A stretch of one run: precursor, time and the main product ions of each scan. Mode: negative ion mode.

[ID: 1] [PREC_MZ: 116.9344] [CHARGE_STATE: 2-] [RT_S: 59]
m/z        Height
---------------------
85.360     7
99.926     100

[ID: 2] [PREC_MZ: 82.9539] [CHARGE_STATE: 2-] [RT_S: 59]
m/z        Height
---------------------
50.857     1
51.503     1
55.257     1
58.207     1
66.959     2
69.499     1
78.154     1
82.954     100
91.632     1
92.234     1
99.158     1
102.828    1
104.665    1

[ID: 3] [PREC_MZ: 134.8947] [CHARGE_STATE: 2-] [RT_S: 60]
m/z        Height
---------------------
51.369     3
55.468     3
58.463     3
59.736     3
72.296     3
91.632     3
91.637     3
134.895    100

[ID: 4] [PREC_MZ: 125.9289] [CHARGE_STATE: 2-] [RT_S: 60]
m/z        Height
---------------------
50.706     2
55.102     2
55.761     3
57.122     3
57.448     3
57.557     3
59.110     2
66.280     3
67.906     3
93.704     3
99.367     3
102.717    3
125.929    100
129.988    4

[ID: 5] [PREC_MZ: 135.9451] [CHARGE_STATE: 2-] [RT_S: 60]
m/z        Height
---------------------
53.274     6
62.032     8
63.154     9
63.174     8
73.342     7
76.161     8
80.965     70
82.266     10
84.460     9
91.633     16
97.183     7
100.506    8
101.249    9
105.960    19
107.651    8
109.702    7
109.942    67
116.032    8
135.945    100
141.467    9
148.847    8

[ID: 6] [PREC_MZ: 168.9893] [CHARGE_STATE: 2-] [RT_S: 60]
m/z        Height
---------------------
54.743     11
56.812     12
66.237     13
73.017     12
80.075     11
81.528     15
82.392     12
83.321     11
84.181     12
84.391     13
93.265     13
94.582     15
96.343     14
98.129     13
103.644    13
113.831    14
115.394    13
116.548    12
120.653    12
127.362    14
145.637    15
168.990    100

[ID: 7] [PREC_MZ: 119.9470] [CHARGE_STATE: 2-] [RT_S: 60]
m/z        Height
---------------------
50.997     8
51.483     7
60.986     9
61.988     100
67.307     9
72.088     9
76.798     11
101.465    9
105.720    11
106.855    10
128.911    11

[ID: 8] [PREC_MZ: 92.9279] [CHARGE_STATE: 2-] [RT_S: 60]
m/z        Height
---------------------
65.125     48
73.126     48
75.095     45
77.959     50
89.009     43
92.928     100
101.001    44
104.581    43

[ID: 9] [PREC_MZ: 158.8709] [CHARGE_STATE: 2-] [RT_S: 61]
m/z        Height
---------------------
70.137     8
77.665     9
78.056     7
81.314     8
90.174     9
123.902    100
124.147    9
134.891    9
137.884    10
139.972    8
144.231    11
161.892    8
170.572    8

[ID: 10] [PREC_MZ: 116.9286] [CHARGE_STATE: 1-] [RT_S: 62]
m/z        Height
---------------------
99.926     10
116.929    100

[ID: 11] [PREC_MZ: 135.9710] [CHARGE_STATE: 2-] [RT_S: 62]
m/z        Height
---------------------
51.899     1
52.182     1
52.722     1
55.282     1
60.830     1
62.520     1
65.707     1
69.691     1
71.570     1
79.877     1
80.965     7
105.960    2
109.942    8
120.541    1
135.971    100
137.990    1
148.326    1

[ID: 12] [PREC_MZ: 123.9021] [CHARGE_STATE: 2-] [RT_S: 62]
m/z        Height
---------------------
52.788     1
62.804     1
64.053     1
66.339     1
68.581     1
77.683     1
81.951     1
96.246     1
98.476     1
98.666     1
99.423     1
101.422    1
101.908    1
105.442    1
119.378    1
123.902    100
139.747    1
142.685    1

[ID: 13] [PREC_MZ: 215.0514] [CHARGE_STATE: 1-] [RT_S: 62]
m/z        Height
---------------------
50.025     2
50.030     2
50.047     2
55.896     2
72.979     2
118.966    2
168.843    2
215.052    100

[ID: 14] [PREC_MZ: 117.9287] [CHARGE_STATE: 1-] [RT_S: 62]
m/z        Height
---------------------
79.955     1
79.990     1
100.926    7
117.929    100

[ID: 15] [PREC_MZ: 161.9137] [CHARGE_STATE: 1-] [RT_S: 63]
m/z        Height
---------------------
52.549     7
60.550     7
66.828     7
76.266     7
79.294     7
90.462     8
92.211     8
103.564    8
114.682    7
115.921    100
118.252    8
118.610    8
139.945    9
144.629    10
161.914    34

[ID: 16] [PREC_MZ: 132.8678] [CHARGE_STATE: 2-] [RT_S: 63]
m/z        Height
---------------------
51.607     7
51.772     7
52.036     7
52.855     8
57.797     7
59.967     7
62.914     8
66.608     8
81.652     9
89.302     9
97.423     9
98.223     8
103.428    10
129.329    10
132.868    100

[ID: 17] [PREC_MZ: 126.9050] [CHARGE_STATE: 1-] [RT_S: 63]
m/z        Height
---------------------
59.091     3
61.085     4
126.905    100

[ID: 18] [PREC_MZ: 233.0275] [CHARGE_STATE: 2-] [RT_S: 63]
m/z        Height
---------------------
55.495     8
59.812     9
92.671     10
109.440    9
111.031    9
119.981    10
122.356    10
125.945    12
141.002    15
141.971    11
215.910    11
222.849    11
224.061    11
233.028    100
242.936    11

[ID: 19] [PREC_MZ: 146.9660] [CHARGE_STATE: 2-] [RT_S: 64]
m/z        Height
---------------------
56.362     4
61.988     100
109.347    4
114.868    4
146.966    5

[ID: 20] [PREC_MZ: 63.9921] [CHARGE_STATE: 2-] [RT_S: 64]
m/z        Height
---------------------
59.499     1
63.992     100
65.521     1
70.036     1
70.050     1
70.682     1
76.799     1
82.538     1
83.007     1

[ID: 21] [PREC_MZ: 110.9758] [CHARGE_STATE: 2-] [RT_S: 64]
m/z        Height
---------------------
56.365     2
63.391     1
64.900     1
79.790     2
79.957     8
81.302     2
81.610     2
84.497     2
96.961     2
110.976    100
125.560    2

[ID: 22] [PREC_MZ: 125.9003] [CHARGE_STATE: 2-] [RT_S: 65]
m/z        Height
---------------------
51.974     2
52.315     2
55.381     3
62.236     2
69.508     2
72.390     2
73.015     2
88.500     3
97.120     3
101.965    3
103.382    2
108.453    3
113.055    3
114.787    3
123.667    3
125.900    100

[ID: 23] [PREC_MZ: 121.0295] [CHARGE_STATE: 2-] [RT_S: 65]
m/z        Height
---------------------
50.875     4
52.772     3
53.400     3
56.294     3
56.609     3
57.084     3
60.620     3
61.311     4
61.705     3
63.465     3
64.236     3
66.380     4
83.258     4
87.171     4
102.377    4
103.614    4
105.037    4
121.030    100
130.949    4
135.443    4

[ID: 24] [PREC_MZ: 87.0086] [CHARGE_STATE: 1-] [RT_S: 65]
m/z        Height
---------------------
54.963     77
55.245     85
56.494     80
66.228     100
69.999     83
74.941     78
79.477     78
80.734     83
81.384     82
84.480     97

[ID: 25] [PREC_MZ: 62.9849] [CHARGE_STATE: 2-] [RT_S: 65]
m/z        Height
---------------------
62.985     100
66.654     1

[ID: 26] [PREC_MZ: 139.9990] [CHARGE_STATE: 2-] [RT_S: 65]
m/z        Height
---------------------
65.702     16
68.998     34
72.372     17
73.882     15
75.661     18
81.534     19
91.631     28
91.634     38
93.412     19
97.084     18
101.437    16
103.016    20
106.646    18
119.185    18
130.239    19
139.999    100
145.861    22
159.670    21

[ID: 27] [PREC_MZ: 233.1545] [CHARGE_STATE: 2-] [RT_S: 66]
m/z        Height
---------------------
53.622     6
58.345     6
65.428     7
66.429     7
73.946     7
75.255     7
76.833     7
85.428     8
117.260    8
121.557    7
141.002    9
185.256    8
233.155    100

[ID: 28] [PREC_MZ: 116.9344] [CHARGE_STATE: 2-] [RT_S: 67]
m/z        Height
---------------------
99.926     100

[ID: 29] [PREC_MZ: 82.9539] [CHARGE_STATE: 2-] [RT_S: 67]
m/z        Height
---------------------
52.551     1
55.376     1
59.383     1
63.508     1
65.086     1
66.769     1
66.959     3
70.129     1
70.476     1
79.906     1
81.320     1
82.954     100
85.458     1
89.353     2
91.633     2
100.662    1
103.828    2

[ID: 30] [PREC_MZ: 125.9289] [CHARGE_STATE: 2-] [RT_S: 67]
m/z        Height
---------------------
52.335     5
58.304     4
64.882     4
74.280     5
75.420     5
80.395     4
81.031     5
90.408     4
91.633     9
94.336     5
97.629     5
100.398    4
106.918    5
125.929    100

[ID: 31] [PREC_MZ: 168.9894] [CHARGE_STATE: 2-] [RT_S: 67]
m/z        Height
---------------------
61.582     20
72.461     19
77.125     21
81.524     21
82.667     23
90.974     20
114.258    18
168.990    100
181.599    21
183.713    22

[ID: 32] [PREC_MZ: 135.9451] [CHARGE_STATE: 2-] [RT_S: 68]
m/z        Height
---------------------
53.252     8
56.802     11
68.941     9
68.980     10
71.170     10
74.172     9
77.925     9
79.105     9
80.965     59
89.777     12
91.632     12
101.535    10
103.023    9
103.608    9
105.960    16
109.942    72
109.997    9
110.388    10
126.704    10
135.945    100
139.510    10
143.349    10

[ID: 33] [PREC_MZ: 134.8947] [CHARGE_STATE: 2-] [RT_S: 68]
m/z        Height
---------------------
51.564     5
53.353     4
54.712     5
56.900     6
60.940     5
63.103     5
64.386     5
69.739     5
80.199     5
89.756     5
94.966     5
94.969     6
106.935    6
107.459    5
120.340    6
123.252    5
132.272    6
134.895    100
154.322    7

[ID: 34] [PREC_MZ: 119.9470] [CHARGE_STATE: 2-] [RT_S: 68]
m/z        Height
---------------------
53.411     13
61.988     100
69.028     18
84.204     15
86.872     15
88.947     15
91.633     20
97.031     15
102.466    16
104.267    14
110.657    16
134.787    15

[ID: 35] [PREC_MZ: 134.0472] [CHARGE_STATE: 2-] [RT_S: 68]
m/z        Height
---------------------
50.633     7
54.009     7
62.546     8
65.898     7
70.160     7
92.164     8
102.102    9
107.784    8
112.740    11
126.864    9
134.047    100

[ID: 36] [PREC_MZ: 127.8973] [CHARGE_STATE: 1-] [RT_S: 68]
m/z        Height
---------------------
50.450     11
52.856     9
53.589     9
67.496     11
70.841     11
72.739     10
78.009     10
96.650     13
127.897    100

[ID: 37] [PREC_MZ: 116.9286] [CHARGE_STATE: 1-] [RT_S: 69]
m/z        Height
---------------------
99.926     10
116.929    100

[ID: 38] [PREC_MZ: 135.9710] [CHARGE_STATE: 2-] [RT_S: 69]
m/z        Height
---------------------
68.843     1
75.233     1
77.953     1
79.019     1
80.374     1
80.965     5
85.613     1
91.607     1
94.186     1
105.485    1
107.959    1
108.650    1
108.736    1
109.942    12
120.206    1
135.971    100

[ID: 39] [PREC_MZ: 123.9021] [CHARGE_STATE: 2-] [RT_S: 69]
m/z        Height
---------------------
51.236     1
55.860     1
59.809     1
64.431     1
68.863     1
71.285     1
75.773     1
80.204     1
85.801     1
89.325     1
97.227     1
123.902    100
128.110    1
128.798    1

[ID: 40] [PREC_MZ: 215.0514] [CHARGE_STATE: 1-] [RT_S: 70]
m/z        Height
---------------------
51.028     2
51.948     2
52.079     2
90.988     3
128.864    3
156.918    3
163.895    2
177.811    2
194.859    3
215.051    100

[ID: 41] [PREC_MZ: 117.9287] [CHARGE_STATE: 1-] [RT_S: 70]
m/z        Height
---------------------
52.016     3
61.008     3
100.926    7
117.929    100

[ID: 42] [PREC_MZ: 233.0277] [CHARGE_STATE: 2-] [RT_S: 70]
m/z        Height
---------------------
50.996     8
51.001     8
65.696     8
75.742     10
82.340     10
95.042     10
100.670    10
103.890    9
108.566    8
159.111    9
192.551    11
194.707    10
195.334    10
233.028    100
249.900    10

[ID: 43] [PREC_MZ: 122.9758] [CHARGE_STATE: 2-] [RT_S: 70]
m/z        Height
---------------------
55.578     13
58.284     14
61.218     13
64.739     14
65.374     14
66.678     13
72.507     13
75.471     14
75.905     13
79.478     13
79.957     72
84.030     13
84.857     13
86.795     14
87.575     13
93.850     14
94.497     13
94.981     17
96.960     12
102.727    14
122.976    100
133.301    15

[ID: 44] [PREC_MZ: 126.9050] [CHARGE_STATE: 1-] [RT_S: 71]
m/z        Height
---------------------
63.005     4
63.928     4
83.955     5
105.096    5
109.119    5
121.131    5
126.905    100

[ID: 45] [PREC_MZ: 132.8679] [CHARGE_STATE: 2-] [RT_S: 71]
m/z        Height
---------------------
52.557     9
60.545     10
64.853     10
74.876     10
78.327     11
80.691     10
94.360     10
98.360     10
109.644    10
112.754    12
114.824    11
132.868    100
142.833    13

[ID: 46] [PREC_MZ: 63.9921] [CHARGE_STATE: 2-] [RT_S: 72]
m/z        Height
---------------------
51.692     1
63.992     100
81.234     1

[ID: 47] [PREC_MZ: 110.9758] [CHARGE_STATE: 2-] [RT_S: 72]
m/z        Height
---------------------
51.933     2
53.487     2
55.586     3
58.525     2
64.697     2
65.307     2
73.740     3
77.737     2
79.957     13
88.150     2
99.279     2
105.752    3
110.976    100

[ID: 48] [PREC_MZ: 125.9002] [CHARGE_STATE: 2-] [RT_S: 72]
m/z        Height
---------------------
75.133     2
79.873     2
96.024     2
112.098    2
116.145    2
125.900    100

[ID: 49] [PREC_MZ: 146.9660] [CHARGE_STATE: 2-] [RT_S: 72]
m/z        Height
---------------------
54.429     5
56.971     4
58.870     4
61.988     100
70.452     4
71.670     5
72.253     5
77.095     5
78.821     4
88.034     4
88.543     5
91.627     4
94.967     5
95.371     4
98.265     5
101.109    5
108.170    5
113.842    5
117.939    6
123.509    5
126.435    5
156.375    5

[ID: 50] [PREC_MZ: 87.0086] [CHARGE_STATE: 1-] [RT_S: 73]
m/z        Height
---------------------
73.524     85
74.143     83
75.027     100
79.192     88

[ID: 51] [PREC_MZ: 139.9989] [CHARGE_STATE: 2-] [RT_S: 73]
m/z        Height
---------------------
51.654     7
53.962     7
54.197     7
63.733     8
63.927     7
68.998     19
72.594     8
73.702     8
81.143     10
82.559     9
86.056     9
87.550     10
89.488     9
98.052     10
99.770     9
105.545    10
114.857    9
139.999    100
152.872    10

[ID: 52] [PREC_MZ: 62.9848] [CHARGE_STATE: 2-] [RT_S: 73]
m/z        Height
---------------------
53.849     1
54.038     1
61.138     1
62.985     100
64.550     1
65.830     1
66.816     1
68.725     1
72.262     1
77.503     1

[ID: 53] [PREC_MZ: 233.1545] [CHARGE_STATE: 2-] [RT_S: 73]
m/z        Height
---------------------
51.304     5
56.023     6
56.165     6
56.236     4
64.222     6
68.881     5
86.409     6
119.380    6
151.570    7
233.155    100
244.905    6
248.017    7

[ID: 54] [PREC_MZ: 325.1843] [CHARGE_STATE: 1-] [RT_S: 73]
m/z        Height
---------------------
66.092     9
153.021    11
230.141    12
244.788    11
259.731    15
325.184    100

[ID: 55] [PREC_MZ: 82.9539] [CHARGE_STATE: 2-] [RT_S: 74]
m/z        Height
---------------------
50.477     1
51.858     1
52.991     1
53.837     1
61.660     1
62.622     1
64.048     1
66.959     3
70.943     1
71.404     1
74.877     1
82.954     100
94.877     1

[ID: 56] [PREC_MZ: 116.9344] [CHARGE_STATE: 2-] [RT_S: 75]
m/z        Height
---------------------
99.926     54
116.934    100

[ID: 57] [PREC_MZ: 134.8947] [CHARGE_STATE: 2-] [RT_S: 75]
m/z        Height
---------------------
50.092     1
58.551     1
60.818     1
65.906     1
69.951     1
72.337     1
78.665     1
91.634     1
91.694     1
95.371     1
119.943    1
131.641    1
134.895    100

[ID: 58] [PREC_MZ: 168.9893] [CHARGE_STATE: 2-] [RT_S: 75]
m/z        Height
---------------------
51.446     6
53.213     5
54.319     5
58.240     5
78.321     7
79.037     8
80.160     7
81.921     7
87.484     7
93.623     6
94.888     7
98.150     7
112.528    7
132.868    10
134.866    13
156.345    8
158.666    7
168.989    100
172.290    8
189.364    7

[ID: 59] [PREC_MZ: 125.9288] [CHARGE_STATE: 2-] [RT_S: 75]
m/z        Height
---------------------
125.900    100
125.929    43
126.020    1

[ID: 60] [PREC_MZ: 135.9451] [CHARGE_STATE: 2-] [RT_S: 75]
m/z        Height
---------------------
79.957     8
80.965     62
105.960    24
109.942    80
135.945    100

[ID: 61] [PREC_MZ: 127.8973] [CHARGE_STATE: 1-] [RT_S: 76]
m/z        Height
---------------------
54.006     1
62.035     1
100.040    2
103.021    2
106.044    2
112.150    2
127.897    100

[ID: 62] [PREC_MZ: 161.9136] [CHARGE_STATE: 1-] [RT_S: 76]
m/z        Height
---------------------
115.921    100
161.914    31

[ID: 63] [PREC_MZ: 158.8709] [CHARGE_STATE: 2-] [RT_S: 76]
m/z        Height
---------------------
99.926     15
114.949    48
116.929    100
123.902    8

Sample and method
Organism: Mus musculus
Acquired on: Thermo Exactive Plus Orbitrap
Preparation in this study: BMDMs stimulated 9 h, harvested in cold saline; three-phase chloroform/methanol/water extraction, aqueous phase dried; HILIC amide column, Q Exactive Orbitrap, positive and negative mode, data-dependent MS2.
Treatment: cystine starvation
Genotype: wild type
Material: bone marrow-derived macrophages
Method: HILIC, negative mode
Time: 9 h
Title: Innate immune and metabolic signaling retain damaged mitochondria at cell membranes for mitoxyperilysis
